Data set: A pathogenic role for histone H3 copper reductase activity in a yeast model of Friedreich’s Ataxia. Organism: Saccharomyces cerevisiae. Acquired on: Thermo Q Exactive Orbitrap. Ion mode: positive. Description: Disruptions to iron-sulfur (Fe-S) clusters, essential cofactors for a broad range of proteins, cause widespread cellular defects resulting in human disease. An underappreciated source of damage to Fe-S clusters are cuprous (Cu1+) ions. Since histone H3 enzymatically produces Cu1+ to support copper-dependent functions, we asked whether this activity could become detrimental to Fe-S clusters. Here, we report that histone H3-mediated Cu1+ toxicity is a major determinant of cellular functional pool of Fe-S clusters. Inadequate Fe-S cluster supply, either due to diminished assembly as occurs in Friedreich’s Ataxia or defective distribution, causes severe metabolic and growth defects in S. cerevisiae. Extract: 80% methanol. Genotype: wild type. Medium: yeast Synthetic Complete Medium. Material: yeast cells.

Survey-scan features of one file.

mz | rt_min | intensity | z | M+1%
522.202 | 9.10 | 2.2e5 | - | -
122.035 | 9.10 | 2.1e5 | - | -
164.095 | 9.10 | 7.2e4 | - | -
262.104 | 9.15 | 1.5e6 | - | -
438.219 | 9.15 | 1.1e6 | 1 | 20
296.097 | 9.15 | 7.3e5 | - | -
305.080 | 9.15 | 4.8e5 | - | -
237.618 | 9.15 | 4.3e5 | - | -
223.616 | 9.15 | 4.1e5 | - | -
530.158 | 9.15 | 1.4e5 | - | -
83.061 | 9.15 | 1.0e5 | - | -
134.027 | 9.20 | 1.5e6 | - | -
221.077 | 9.20 | 7.5e5 | - | -
224.073 | 9.20 | 6.5e5 | - | -
148.080 | 9.20 | 5.6e5 | - | -
546.126 | 9.20 | 2.9e5 | - | -
205.087 | 9.20 | 2.1e5 | - | -
218.125 | 9.20 | 1.9e5 | - | -
263.124 | 9.20 | 1.8e5 | - | -
182.129 | 9.20 | 1.7e5 | - | -
148.035 | 9.20 | 9.9e4 | - | -
148.107 | 9.20 | 9.2e4 | - | -
172.133 | 9.20 | 9.1e4 | - | -
184.073 | 9.20 | 7.7e4 | - | -
335.073 | 9.26 | 6.3e5 | - | -
198.097 | 9.26 | 5.0e5 | - | -
248.088 | 9.26 | 4.5e5 | - | -
290.145 | 9.26 | 3.9e5 | - | -
310.095 | 9.26 | 3.3e5 | - | -
98.985 | 9.26 | 2.1e5 | - | -
112.051 | 9.26 | 2.0e5 | - | -
190.071 | 9.26 | 1.9e5 | - | -
116.011 | 9.26 | 1.8e5 | - | -
278.128 | 9.26 | 1.7e5 | - | -
305.097 | 9.26 | 1.6e5 | - | -
483.104 | 9.26 | 1.3e5 | - | -
257.179 | 9.26 | 1.1e5 | - | -
190.086 | 9.30 | 9.0e5 | 2 | 20
422.036 | 9.30 | 3.5e5 | - | -
464.192 | 9.30 | 3.3e5 | - | -
